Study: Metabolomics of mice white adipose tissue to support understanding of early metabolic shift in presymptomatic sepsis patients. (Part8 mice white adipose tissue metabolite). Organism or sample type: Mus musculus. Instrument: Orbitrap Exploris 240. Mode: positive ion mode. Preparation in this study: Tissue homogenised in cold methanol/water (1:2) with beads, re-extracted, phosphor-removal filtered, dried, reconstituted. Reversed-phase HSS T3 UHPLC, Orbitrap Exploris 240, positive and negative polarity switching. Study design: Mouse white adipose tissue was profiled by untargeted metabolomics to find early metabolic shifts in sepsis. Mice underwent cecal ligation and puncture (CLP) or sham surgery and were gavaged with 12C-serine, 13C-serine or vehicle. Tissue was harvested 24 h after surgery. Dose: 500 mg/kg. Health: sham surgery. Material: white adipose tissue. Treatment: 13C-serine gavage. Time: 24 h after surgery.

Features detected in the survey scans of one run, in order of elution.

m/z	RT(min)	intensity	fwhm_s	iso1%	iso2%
513.419	10.63	2.0e5	7	-	-
187.133	10.64	1.2e5	30	-	-
172.133	10.65	7.8e5	7	-	-
194.115	10.65	6.2e5	6	-	-
155.107	10.65	5.1e5	8	-	-
341.209	10.65	3.0e5	4	-	-
173.117	10.65	2.4e5	9	-	-
320.279	10.65	2.0e5	4	-	-
189.112	10.65	1.4e5	7	-	-
771.477	10.65	1.1e5	3	-	-
188.128	10.66	2.4e5	5	-	-
211.206	10.66	1.2e5	4	-	-
137.096	10.66	1.1e5	116	-	-
424.363	10.67	3.3e5	11	-	-
749.464	10.68	1.5e5	6	80	-
727.450	10.71	2.0e5	5	100	-
732.547	10.71	2.0e5	5	38	-
452.395	10.72	9.2e5	5	32	-
705.437	10.72	2.8e5	5	94	-
261.221	10.72	1.8e5	5	-	-
115.039	10.72	1.3e5	28	-	-
532.351	10.73	9.5e5	5	23	-
688.521	10.73	2.6e5	6	35	-
401.337	10.73	1.6e5	5	-	-
559.289	10.73	1.5e5	4	-	-
457.350	10.73	1.4e5	5	-	-
644.495	10.76	3.6e5	5	37	-
683.424	10.77	3.8e5	6	78	-
601.471	10.78	1.6e5	6	-	-
661.411	10.79	5.2e5	6	78	-
556.442	10.81	5.5e5	6	32	-
639.398	10.82	7.1e5	5	71	-
512.416	10.82	6.0e5	6	-	-
529.382	10.82	1.4e5	4	-	-
496.421	10.84	9.7e5	5	29	-
576.378	10.84	3.9e5	5	34	-
97.076	10.86	1.3e6	343	-	-
617.385	10.86	8.1e5	6	73	-
468.389	10.86	5.2e5	6	28	-
485.356	10.86	2.1e5	5	40	-
507.369	10.86	1.2e5	6	86	-
369.428	10.86	1.1e5	64	-	-
716.516	10.86	1.1e5	5	-	-
595.372	10.88	9.2e5	6	69	-
380.337	10.89	1.4e5	22	-	-
503.887	10.89	1.4e5	18	-	-
368.425	10.90	3.6e5	58	-	-
336.326	10.90	3.2e5	14	26	-
463.342	10.90	2.4e5	5	39	-
291.232	10.90	1.1e5	5	-	-
573.358	10.91	1.0e6	6	62	-
698.264	10.91	8.6e5	118	32	-
441.330	10.92	2.6e5	5	48	-
87.077	10.93	2.3e5	39	-	-
551.345	10.94	9.6e5	6	73	-
620.404	10.94	2.7e5	5	-	-
820.600	10.94	1.4e5	5	-	-
536.390	10.94	1.3e5	11	-	-
540.447	10.95	5.1e5	5	27	-
660.308	10.97	9.0e5	110	-	-
399.358	10.97	5.1e5	5	23	-
684.297	10.97	1.3e5	89	-	-
776.573	10.98	2.0e5	5	41	-
420.319	10.98	1.1e5	78	-	-
529.332	10.99	8.5e5	6	64	-
584.438	10.99	2.1e5	5	-	-
732.547	11.00	3.5e5	5	38	-
468.289	11.00	1.3e5	5	-	-
504.389	11.00	1.3e5	22	-	-
691.350	11.01	1.6e5	76	-	-
694.496	11.01	1.3e5	182	-	-
700.263	11.01	1.1e5	89	-	-
507.319	11.03	6.6e5	6	55	-
87.083	11.03	5.0e5	6	-	-
255.232	11.03	3.9e5	7	21	-
237.221	11.03	2.0e5	6	-	-
253.214	11.04	6.2e5	5	17	-
688.521	11.04	5.0e5	5	34	-
678.338	11.04	4.6e5	101	-	-
584.473	11.04	1.8e5	6	-	-
664.427	11.04	1.6e5	4	-	-
485.306	11.05	4.6e5	5	-	-
952.578	11.05	2.5e5	6	53	-
231.232	11.05	1.1e5	3	-	-
644.495	11.06	6.6e5	5	37	-
716.516	11.06	1.2e5	5	-	-
496.384	11.07	1.6e5	12	-	-
544.338	11.07	1.5e5	7	-	-
286.274	11.07	1.1e5	9	-	-
600.468	11.09	7.5e5	5	32	-
908.552	11.09	3.1e5	7	63	-
683.293	11.10	6.4e5	108	-	-
496.340	11.10	1.5e5	4	-	-
452.358	11.10	1.2e5	5	-	-
628.500	11.10	1.0e5	4	-	-
708.457	11.11	1.4e5	4	-	-
672.490	11.11	1.4e5	6	-	-
463.293	11.11	1.2e5	5	60	-
281.912	11.11	1.0e5	28	-	-
413.266	11.12	9.5e5	12	28	-
556.442	11.12	9.1e5	5	32	-
312.363	11.12	1.9e5	10	-	-
71.086	11.13	2.8e5	18	-	-
358.368	11.13	2.2e5	5	-	-
864.526	11.14	4.4e5	5	60	-
429.240	11.14	1.8e5	10	-	-
512.416	11.15	1.1e6	5	29	-
628.463	11.15	1.8e5	6	-	-
468.389	11.17	1.3e6	5	29	-
820.499	11.17	4.7e5	6	63	19
661.312	11.17	2.7e5	101	-	-
292.285	11.18	3.2e5	5	-	-
297.240	11.18	2.2e5	5	-	-
424.363	11.19	1.3e6	5	34	6
776.473	11.21	4.4e5	6	53	-
659.287	11.21	3.0e5	5	-	-
637.305	11.21	2.9e5	5	38	-
407.337	11.21	1.6e5	5	-	-
512.315	11.21	1.4e5	4	-	-
675.261	11.21	1.3e5	5	-	-
380.337	11.22	9.3e5	5	26	-
363.311	11.22	6.6e5	5	24	-
319.284	11.23	1.1e6	5	19	-
389.306	11.23	1.2e5	5	-	-
336.311	11.24	7.3e5	5	15	-
540.411	11.24	2.0e5	5	-	-
732.447	11.25	3.8e5	6	49	-
309.240	11.27	1.3e5	11	-	-
557.348	11.27	1.3e5	24	-	-
269.248	11.28	3.9e5	6	-	-
537.535	11.28	1.7e5	158	-	-
556.342	11.28	1.5e5	6	-	-
665.460	11.29	1.1e5	165	-	-
688.421	11.30	3.3e5	6	49	-
280.264	11.32	2.5e5	5	-	-
644.394	11.33	2.5e5	6	54	-
600.368	11.34	1.9e5	6	-	-
349.238	11.34	1.7e5	5	-	-
601.373	11.35	1.3e5	7	-	-
452.358	11.35	1.0e5	5	-	-
790.588	11.37	1.5e5	8	-	-
289.274	11.39	1.9e5	53	-	-
746.563	11.41	2.7e5	9	45	-
791.593	11.41	1.1e5	6	-	-
702.536	11.46	3.9e5	9	41	-
658.510	11.47	5.4e5	8	35	-
554.410	11.49	1.5e5	18	-	-
548.452	11.50	2.4e5	22	39	-
614.484	11.51	6.9e5	7	35	-
570.458	11.55	7.8e5	9	37	-
513.415	11.55	1.7e5	18	-	-
553.407	11.56	4.8e5	25	-	-
526.431	11.58	7.7e5	8	31	-
522.355	11.60	9.9e5	6	30	-
482.405	11.61	7.3e5	9	28	-
438.379	11.63	6.1e5	9	-	-
371.363	11.64	3.2e5	5	-	-
272.258	11.64	1.8e5	7	-	-
255.232	11.66	4.4e5	7	23	-
339.251	11.66	1.4e5	5	-	-
277.214	11.66	1.4e5	5	-	-
315.253	11.68	5.1e5	5	16	-
394.353	11.68	2.5e5	11	-	-
747.566	11.70	1.2e5	5	-	-
340.358	11.71	1.7e5	26	-	-
371.316	11.74	1.2e6	12	23	-
427.378	11.74	2.5e5	36	-	-
270.316	11.74	1.3e5	6	-	-
702.536	11.75	3.6e5	7	-	-
554.176	11.77	6.1e5	5	44	31
371.101	11.77	3.3e5	5	34	-
393.298	11.77	2.3e5	12	-	-
537.149	11.77	1.1e5	5	-	-
658.510	11.80	4.9e5	8	35	-
369.384	11.81	2.3e5	9	-	-
115.039	11.81	1.3e5	15	-	-
615.487	11.83	1.9e5	7	-	-
430.389	11.84	7.1e5	6	29	-
570.458	11.86	6.4e5	8	-	-
115.038	11.89	1.0e5	5	-	-
730.532	11.90	1.0e5	9	-	-
526.431	11.91	7.1e5	7	27	-
377.229	11.92	2.4e5	5	-	-
270.279	11.93	1.5e5	7	-	-
482.405	11.95	7.0e5	8	27	-
642.479	11.96	2.0e5	9	-	-
686.505	11.96	1.6e5	9	-	-
300.290	12.00	4.2e5	6	21	-
388.394	12.00	2.2e5	8	28	-
377.326	12.01	1.5e5	11	-	-
598.452	12.04	2.5e5	9	35	-
533.280	12.04	1.7e5	7	-	-
554.428	12.09	2.5e5	9	-	-
746.563	12.11	1.1e5	5	-	-
388.342	12.12	1.6e5	5	-	-
702.537	12.15	1.5e5	6	-	-
510.400	12.16	2.4e5	9	33	-
278.245	12.18	8.4e5	5	16	-
658.510	12.19	1.7e5	7	36	-
344.316	12.23	1.9e5	5	-	-
466.374	12.23	1.5e5	10	-	-
614.484	12.25	2.2e5	7	42	-
297.279	12.26	1.8e5	7	-	-
570.458	12.27	2.9e5	7	26	-
337.272	12.27	1.2e5	11	-	-
479.371	12.30	3.1e5	31	-	-
642.479	12.31	1.7e5	8	-	-
422.348	12.31	1.1e5	16	-	-
526.431	12.33	2.5e5	8	33	-
598.452	12.38	2.0e5	7	43	-
482.405	12.39	2.7e5	9	36	-
439.378	12.39	2.3e5	28	-	-
480.374	12.40	1.1e5	28	-	-
331.284	12.41	7.2e5	6	21	-
313.274	12.41	6.6e5	7	22	-
289.274	12.41	3.0e5	7	21	-
438.379	12.41	2.6e5	8	-	-
385.379	12.41	2.1e5	6	-	-
369.240	12.43	1.4e5	6	-	-
394.353	12.44	2.1e5	7	-	-
350.327	12.46	1.9e5	9	-	-
333.300	12.47	2.6e5	11	-	-
554.429	12.47	2.3e5	7	-	-
427.303	12.47	1.9e5	11	-	-
348.275	12.48	2.0e5	7	-	-
87.084	12.53	4.1e5	11	12	-
87.085	12.53	1.7e5	3	-	-
510.400	12.54	1.6e5	8	-	-
716.552	12.62	1.4e5	11	43	-
672.526	12.66	2.3e5	12	40	-
628.499	12.71	2.8e5	13	45	-
584.473	12.76	3.7e5	13	35	-
285.221	12.81	1.1e5	7	-	-
540.447	12.83	4.1e5	13	29	-
445.120	12.86	1.1e5	5	-	-
496.421	12.88	4.2e5	14	34	-
134.959	12.89	1.2e5	212	-	-
115.039	12.92	1.5e5	64	-	-
408.368	12.92	1.5e5	15	-	-
282.279	12.93	1.1e6	7	20	-
452.395	12.93	3.4e5	13	26	-
304.261	12.93	2.6e5	6	-	-
87.084	12.94	2.1e5	26	-	-
672.525	12.95	1.2e5	5	-	-
691.529	13.00	1.1e5	3	-	-
239.237	13.02	6.4e5	6	17	-
374.307	13.02	5.2e5	6	27	-
379.263	13.02	2.0e5	7	-	-
628.500	13.02	1.8e5	7	-	-
373.311	13.02	1.6e5	7	-	-
393.278	13.03	1.7e5	7	-	-
686.575	13.03	1.2e5	3	-	-
85.101	13.03	1.1e5	16	-	-
387.327	13.03	1.0e5	4	-	-
362.326	13.04	6.7e5	7	24	-
388.323	13.04	2.6e5	6	-	-
584.473	13.04	2.5e5	6	34	-
357.281	13.04	1.8e5	7	-	-
257.247	13.04	1.6e5	8	-	-
270.279	13.05	1.4e5	9	-	-
97.076	13.11	1.2e6	37	-	-
557.348	13.16	1.1e5	35	-	-
672.525	13.17	1.6e5	9	42	-
628.499	13.19	2.0e5	10	39	-
584.473	13.28	2.6e5	11	-	-
540.447	13.31	2.8e5	11	37	-
496.421	13.42	2.7e5	11	32	-
452.395	13.43	2.2e5	12	-	-
87.077	13.53	2.2e5	29	-	-
427.392	13.55	2.0e5	7	-	-
303.289	13.55	1.2e5	12	-	-
524.416	13.61	1.4e5	8	-	-
672.526	13.72	1.2e5	7	-	-
366.373	13.75	2.3e5	32	-	-
379.282	13.77	1.1e5	9	-	-
340.394	13.79	1.2e5	20	-	-
628.499	13.81	1.8e5	7	-	-
584.473	13.83	2.1e5	8	36	-
540.447	13.91	3.0e5	7	28	-
308.295	13.93	1.0e5	5	-	-
477.301	13.94	1.0e5	43	-	-
496.421	13.97	3.3e5	7	29	-
654.259	14.00	5.5e5	46	-	-
452.395	14.05	2.7e5	7	34	-
632.277	14.05	2.6e5	44	-	-
655.262	14.05	1.7e5	39	-	-
649.303	14.06	3.2e5	50	-	-
303.289	14.08	2.7e5	8	-	-
408.368	14.09	2.0e5	9	-	-
364.342	14.11	1.5e5	7	-	-
518.369	14.11	1.1e5	9	-	-
347.316	14.13	1.4e5	9	-	-
297.279	14.16	1.8e5	11	-	-
670.232	14.23	2.5e5	44	-	-
87.084	14.23	2.0e5	19	-	-
548.452	14.23	1.7e5	39	-	-
579.361	14.33	1.1e5	37	-	-
356.279	14.48	1.6e5	8	-	-
334.308	14.64	1.3e5	16	-	-
412.378	14.84	2.6e5	9	36	-
